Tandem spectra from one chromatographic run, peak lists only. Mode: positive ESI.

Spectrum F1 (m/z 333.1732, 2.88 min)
133.088 12
145.015 15
151.049 7
167.069 12
203.094 10
210.987 9
219.080 13
221.119 10
256.098 11
258.902 12
259.902 10
260.892 12
261.869 15
268.033 13
274.884 13
276.890 8
277.902 25
278.890 10
295.871 14
296.908 12
298.906 12
307.952 6
311.095 11
312.926 18
313.175 12
313.232 14
313.924 22
314.921 20
314.949 9
316.877 11
321.028 9
330.904 10
330.940 11
331.211 16
333.175 100

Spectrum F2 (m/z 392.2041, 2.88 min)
99.042 5
101.054 4
136.009 5
152.041 5
159.080 5
167.074 5
170.062 6
209.029 5
213.874 6
233.107 7
239.878 7
244.965 7
249.113 5
251.081 4
256.060 5
274.064 5
297.964 5
302.864 6
312.119 17
315.142 6
333.878 4
336.887 7
353.883 6
354.894 5
355.822 5
357.009 5
367.678 6
368.886 5
370.883 5
372.897 5
373.918 7
378.936 4
389.192 6
389.697 29
390.205 5
392.201 100

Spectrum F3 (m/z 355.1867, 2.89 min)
89.058 1
101.056 1
133.087 2
137.010 1
157.087 1
167.054 1
193.065 1
194.103 1
219.051 2
221.132 1
228.127 1
246.180 1
262.133 1
272.883 1
294.080 1
311.830 1
325.205 1
326.927 1
327.368 1
332.176 2
336.914 1
339.108 1
344.199 2
344.695 2
352.140 1
352.677 7
353.178 10
353.276 2
353.678 4
355.183 100

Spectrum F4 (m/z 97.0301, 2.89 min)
78.997 100

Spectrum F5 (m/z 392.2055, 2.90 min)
136.014 34
177.047 33
192.035 28
242.082 24
263.100 23
270.083 23
276.888 23
282.975 35
289.077 21
293.110 32
294.892 29
307.846 28
308.361 54
317.839 28
324.175 32
326.161 37
333.053 49
336.875 59
337.148 27
337.849 24
354.888 100
355.693 45
355.890 45
356.879 25
371.141 55
372.908 25
374.899 22
381.148 36
385.166 42
388.884 26
389.246 24
389.686 34
390.277 32
390.702 34

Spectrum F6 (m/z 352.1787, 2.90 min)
89.061 1
167.063 1
174.073 1
177.116 1
189.045 4
189.074 1
189.118 1
207.053 1
211.092 1
233.071 1
237.066 1
242.108 1
255.129 1
262.047 1
263.080 2
264.124 1
277.091 1
277.131 2
286.136 1
291.857 1
299.147 2
305.150 1
308.153 2
317.162 1
330.161 9
330.663 2
331.133 1
331.162 1
333.120 1
339.196 1
344.193 2
345.196 1
349.187 1
352.175 100

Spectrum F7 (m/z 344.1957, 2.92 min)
89.061 100
129.054 18
133.081 16
135.084 15
141.052 18
169.074 24
173.058 23
177.105 16
184.040 24
216.096 14
217.111 14
218.108 18
219.101 16
223.841 16
243.864 20
244.862 18
247.064 15
258.912 15
260.908 15
261.182 15
273.134 15
296.088 18
297.096 24
297.183 21
300.918 15
304.896 13
305.160 44
306.903 28
308.914 17
317.151 24
331.173 14
331.392 22
334.710 17
338.224 18
342.282 18

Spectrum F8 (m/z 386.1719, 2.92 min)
167.037 6
187.077 6
209.151 7
225.895 8
227.013 6
233.073 26
240.107 7
251.073 10
252.069 6
252.083 6
263.082 7
265.102 8
273.033 6
277.099 6
289.102 7
295.103 6
307.105 10
310.915 9
324.214 8
332.161 6
332.868 7
333.133 11
341.157 8
348.868 7
351.134 13
352.880 5
353.692 7
354.185 12
354.885 8
359.398 6
363.168 100
363.670 23
364.169 9
365.150 7
368.878 19
384.196 7

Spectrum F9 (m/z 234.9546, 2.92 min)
101.852 2
147.819 2
165.055 7
173.049 9
182.935 8
189.043 7
198.930 23
199.939 8
202.954 8
207.053 12
208.929 9
209.949 7
217.940 16
219.051 11
223.092 13
234.952 100

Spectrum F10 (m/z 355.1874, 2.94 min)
122.031 6
133.064 5
133.081 4
145.086 6
183.083 8
199.149 5
205.015 5
219.087 6
237.071 6
240.889 9
261.126 4
290.888 11
291.036 6
294.917 6
297.031 5
302.893 6
308.903 9
310.901 5
315.102 4
317.115 5
318.897 6
319.143 3
327.001 5
331.921 5
332.838 4
334.135 6
336.882 7
336.911 5
338.912 4
352.171 5
352.679 19
353.172 4
353.250 3
353.388 10
353.682 6
355.183 100

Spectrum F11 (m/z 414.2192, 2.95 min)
141.110 5
233.046 3
266.847 5
277.099 7
281.128 5
290.100 4
296.838 5
303.826 4
316.161 4
316.845 4
319.311 5
331.340 3
334.124 10
339.847 4
346.175 5
350.691 4
350.855 5
352.866 4
355.101 4
355.789 4
367.028 5
367.440 5
368.114 5
368.881 8
369.921 3
378.883 6
382.197 6
386.887 5
390.207 5
390.915 3
396.876 9
403.222 4
404.888 6
412.214 7
412.709 4
414.215 100

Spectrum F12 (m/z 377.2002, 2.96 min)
89.066 2
136.083 1
185.052 1
189.114 1
201.904 1
205.085 2
215.143 2
221.131 1
246.106 2
255.084 2
269.915 1
270.849 2
290.894 2
299.901 2
305.091 1
305.169 2
323.340 1
338.870 1
339.884 1
349.190 2
349.860 1
352.673 2
358.882 2
361.172 2
363.191 1
374.696 6
375.187 3
375.235 2
377.197 100

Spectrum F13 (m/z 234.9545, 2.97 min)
100.998 9
101.061 12
102.121 4
148.985 8
184.098 9
191.020 11
191.059 8
198.936 16
199.930 7
203.814 3
207.055 15
210.978 8
216.948 17
217.033 2
217.952 11
218.095 4
218.165 4
218.937 6
219.055 25
219.098 10
225.065 13
228.948 3
233.028 7
234.952 100

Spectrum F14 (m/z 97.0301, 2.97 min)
79.000 100
79.751 21

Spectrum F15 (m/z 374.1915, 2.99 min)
89.060 3
101.064 4
130.049 4
159.079 5
189.079 6
207.049 8
217.117 4
233.078 4
251.088 3
255.113 7
261.132 3
270.097 3
288.148 4
290.896 3
299.897 4
300.869 5
306.164 3
308.111 3
309.924 5
312.883 5
320.909 4
330.160 4
330.662 4
349.181 6
352.673 3
354.882 7
354.913 3
355.899 4
356.891 4
358.892 5
365.005 4
365.172 4
366.211 4
366.861 4
369.885 4
374.186 100

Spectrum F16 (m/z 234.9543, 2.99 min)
109.026 14
176.924 13
180.920 18
189.042 21
189.065 5
191.032 21
191.059 9
198.938 17
202.958 17
209.957 16
212.952 12
216.940 23
217.120 13
225.068 15
233.076 11
234.952 100

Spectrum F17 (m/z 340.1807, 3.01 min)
133.085 5
145.082 3
178.115 2
208.886 2
211.109 2
226.141 2
233.077 1
236.873 2
271.070 2
273.869 2
273.910 2
284.874 1
292.936 2
293.180 2
296.109 2
296.370 2
299.170 2
302.074 2
302.356 2
308.908 3
314.849 2
319.111 2
320.872 2
328.914 2
337.673 2
338.177 4
340.178 100

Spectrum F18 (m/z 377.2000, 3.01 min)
89.056 23
133.088 34
157.081 22
177.124 17
187.043 27
191.023 16
201.124 17
203.033 15
209.011 21
213.161 16
234.094 20
234.980 29
255.033 26
261.162 11
267.857 17
277.094 7
277.909 18
281.894 19
295.114 23
299.901 24
320.938 12
322.834 19
331.216 16
333.886 14
334.044 19
339.177 12
341.106 24
358.871 22
360.894 18
361.185 11
367.686 18
374.699 23
374.919 18
375.021 16
375.157 20
377.200 100

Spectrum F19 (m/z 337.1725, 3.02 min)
89.064 4
90.062 3
133.086 6
158.996 4
166.089 3
183.084 4
207.056 4
210.117 3
218.094 3
219.102 3
230.057 3
231.051 3
240.081 7
240.111 7
251.079 3
263.885 5
276.932 3
277.090 8
283.169 3
290.903 4
293.167 4
295.073 3
297.097 3
303.108 4
306.150 3
307.175 3
307.916 4
308.898 3
315.156 15
315.661 7
329.191 3
335.259 4
337.172 100

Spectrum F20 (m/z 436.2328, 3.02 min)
157.087 12
181.039 7
189.045 7
205.088 12
227.054 7
243.058 10
245.037 8
261.130 7
271.924 9
284.081 7
296.846 7
301.093 18
314.146 9
314.371 9
319.116 13
326.820 8
336.412 8
336.665 11
350.402 10
351.415 7
358.143 11
360.837 11
378.848 8
390.134 7
396.890 8
401.210 8
406.379 7
415.681 8
418.872 10
419.226 9
419.858 13
433.217 9
433.724 24
434.228 9
434.257 8
436.229 100

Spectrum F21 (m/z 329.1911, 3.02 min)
89.062 100
133.089 42
134.085 31
144.079 27
151.087 18
166.088 41
177.112 74
178.114 24
189.977 28
195.122 18
202.103 23
231.077 20
233.919 27
238.865 23
239.065 30
242.106 35
248.875 29
251.912 35
258.080 31
259.103 39
261.877 26
266.956 24
276.908 23
279.142 21
279.903 28
283.227 18
294.920 84
299.096 22
301.126 25
301.901 32
309.912 43
310.916 22
312.925 74
316.118 18
327.207 48

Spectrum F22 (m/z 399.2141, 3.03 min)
89.058 15
101.061 17
133.088 28
212.070 14
226.894 12
235.907 11
243.952 12
259.045 12
266.084 11
282.934 14
285.068 13
301.906 11
305.152 17
312.930 20
326.308 13
336.872 12
343.228 12
351.858 12
355.867 12
356.958 11
361.184 15
368.876 11
375.186 13
382.866 12
388.221 16
388.465 11
389.717 13
391.127 11
391.194 12
391.855 13
396.700 100
397.208 46

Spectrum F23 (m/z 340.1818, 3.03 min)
132.101 68
167.072 67
184.080 82
193.042 25
207.120 46
212.914 63
215.888 69
231.075 92
251.081 72
252.089 79
257.845 74
266.853 91
277.058 51
284.865 62
286.862 56
297.106 85
301.087 73
302.255 47
304.374 79
311.182 40
311.893 42
315.054 100
315.215 29
315.251 75
315.338 51
318.929 60
329.882 83
331.889 76
337.879 72
338.170 85
338.246 28

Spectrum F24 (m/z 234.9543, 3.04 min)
101.124 2
119.082 6
156.936 7
168.997 9
173.052 11
191.055 4
198.932 8
198.996 5
200.944 8
202.947 5
206.026 10
207.029 7
207.050 9
208.050 5
209.070 9
216.950 20
219.054 15
233.073 10
234.952 100

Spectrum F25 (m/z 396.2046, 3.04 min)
127.076 5
133.091 9
141.090 5
191.077 5
211.097 5
219.051 5
233.076 5
249.042 5
260.913 4
261.129 7
263.077 10
263.917 5
277.121 5
310.917 4
321.154 6
321.346 5
321.661 8
322.793 4
325.337 5
337.239 5
343.171 6
343.676 6
352.173 6
352.873 5
361.186 5
374.178 16
375.688 4
377.190 4
386.456 5
388.721 4
389.219 6
393.207 4
394.012 5
396.203 100

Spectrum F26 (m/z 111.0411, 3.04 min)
88.026 100
97.035 94
100.037 40
111.041 49

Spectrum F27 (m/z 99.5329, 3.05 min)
82.021 31
88.023 100
97.030 39

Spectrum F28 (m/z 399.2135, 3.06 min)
175.052 9
208.052 7
223.930 9
224.900 8
225.042 9
246.021 9
253.911 11
256.122 8
266.045 8
271.919 8
279.130 7
282.084 8
284.861 7
292.899 15
306.827 12
308.106 7
310.084 12
316.344 9
323.859 9
329.911 9
335.379 8
339.128 7
348.872 11
358.957 9
361.938 12
366.866 7
366.971 8
367.371 7
368.862 11
381.175 7
383.149 17
386.889 8
395.155 10
396.697 10
397.294 8
399.208 100

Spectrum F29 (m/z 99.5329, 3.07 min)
80.992 18
82.014 19
88.020 61
95.904 5
97.030 100

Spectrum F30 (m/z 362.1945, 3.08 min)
89.061 1
132.859 1
158.095 2
191.040 1
194.063 1
195.117 2
207.055 1
208.078 1
219.087 3
219.258 1
227.055 3
230.932 2
242.108 1
243.864 1
245.878 2
264.085 1
271.926 1
274.029 2
288.076 2
288.885 1
299.902 1
311.138 1
329.884 1
330.375 1
330.688 1
337.674 1
351.156 1
351.199 1
351.702 3
352.204 1
359.186 2
359.692 3
360.188 8
360.249 1
360.677 1
362.191 100

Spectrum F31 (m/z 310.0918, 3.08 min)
81.033 30
97.029 27
109.095 15
111.000 29
119.089 23
121.044 33
140.050 16
148.052 18
155.068 25
167.071 19
170.099 25
179.017 25
183.063 34
192.992 19
193.042 27
195.028 23
219.058 24
221.032 22
227.024 18
228.068 50
230.932 25
235.074 17
235.886 29
242.940 32
244.895 19
245.075 29
249.151 20
252.912 27
255.954 20
258.942 17
263.079 29
270.039 29
290.895 18
293.067 20
310.091 100

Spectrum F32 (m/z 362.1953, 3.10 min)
146.997 6
157.082 9
176.120 7
177.110 4
188.103 5
197.053 6
207.076 3
227.068 15
227.139 5
230.164 5
245.077 4
247.970 5
263.087 16
271.927 10
279.859 4
289.089 4
293.144 4
300.040 6
304.067 4
316.241 4
324.862 6
325.043 3
327.372 7
337.221 6
339.163 7
339.399 6
340.912 5
351.891 10
353.894 5
356.922 2
359.186 6
359.683 5
360.184 14
362.192 100

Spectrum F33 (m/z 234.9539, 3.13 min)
157.919 4
191.061 15
209.071 8
216.940 12
219.063 2
227.960 4
234.952 100

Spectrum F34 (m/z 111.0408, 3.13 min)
74.967 59
75.945 62
88.022 24
91.449 77
99.533 100
108.540 95

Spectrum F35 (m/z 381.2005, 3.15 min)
87.050 3
89.062 3
107.081 3
132.057 3
133.087 16
188.101 13
189.042 7
190.046 3
197.102 3
207.054 4
233.067 3
240.116 4
241.119 3
243.164 3
262.125 3
273.849 3
276.156 5
277.097 6
283.175 4
284.138 3
286.136 3
303.075 3
307.179 2
315.142 4
332.857 3
346.893 3
359.180 12
359.683 6
365.143 3
366.193 3
366.388 2
373.215 13
373.703 4
374.222 3
379.174 3
381.197 100

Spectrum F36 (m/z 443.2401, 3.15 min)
89.062 31
133.088 100
176.080 35
182.098 31
258.079 32
262.919 37
263.945 28
271.922 43
273.174 25
303.089 26
316.014 29
328.892 28
337.384 24
358.368 24
360.365 28
361.806 37
370.878 23
378.147 41
396.819 22
396.862 36
400.671 21
400.917 38
410.727 30
415.838 26
424.190 22
432.244 37
432.742 28
433.260 35
433.761 32
437.234 34
440.182 42
440.223 28
440.715 47
441.226 80

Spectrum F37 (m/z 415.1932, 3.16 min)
105.067 8
169.046 8
189.041 13
207.049 12
218.999 7
234.050 6
237.058 9
277.094 10
290.083 8
296.157 9
302.366 9
303.116 6
304.148 6
312.834 7
330.393 7
345.883 7
347.871 8
350.691 11
350.864 9
356.876 6
356.918 6
365.176 6
368.886 7
370.178 8
370.674 12
371.901 7
379.862 6
386.903 10
388.897 7
392.188 100
392.686 16
393.185 12
394.177 8
398.840 8
404.865 7
413.265 9

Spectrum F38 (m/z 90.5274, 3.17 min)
79.018 80
79.079 16
84.967 5
88.024 100

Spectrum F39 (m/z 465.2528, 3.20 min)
89.064 6
145.022 3
150.063 4
177.110 4
227.897 4
314.859 7
321.666 3
332.865 4
333.857 10
350.872 4
356.805 6
356.828 5
367.159 4
368.881 5
374.819 6
382.900 4
386.898 3
392.834 14
407.403 4
410.847 9
422.188 3
428.852 18
430.837 5
432.744 4
435.839 5
437.241 4
442.246 4
446.862 12
447.859 9
448.896 5
454.750 3
456.140 4
462.240 10
462.748 12
463.246 13
465.251 100

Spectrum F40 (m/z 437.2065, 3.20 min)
163.031 11
187.030 5
189.042 7
207.055 18
223.057 5
225.064 13
233.072 23
251.085 21
262.921 5
268.735 7
277.096 22
283.907 5
304.133 6
314.878 5
317.143 5
321.127 12
347.015 5
352.868 6
357.863 5
361.171 5
370.173 9
381.187 6
392.189 9
392.683 10
392.844 5
395.174 5
403.214 7
403.713 10
404.215 6
405.837 5
410.836 5
414.198 100
414.699 34
415.202 17
416.189 5
419.243 6

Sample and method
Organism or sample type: Homo sapiens
Instrument: maXis
This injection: method: C18 reverse phase, ESI positive, maXis; clinical group: healthy; material: facial skin swab; extract: ethanol-water 1:1
Data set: Shiseido skin samples
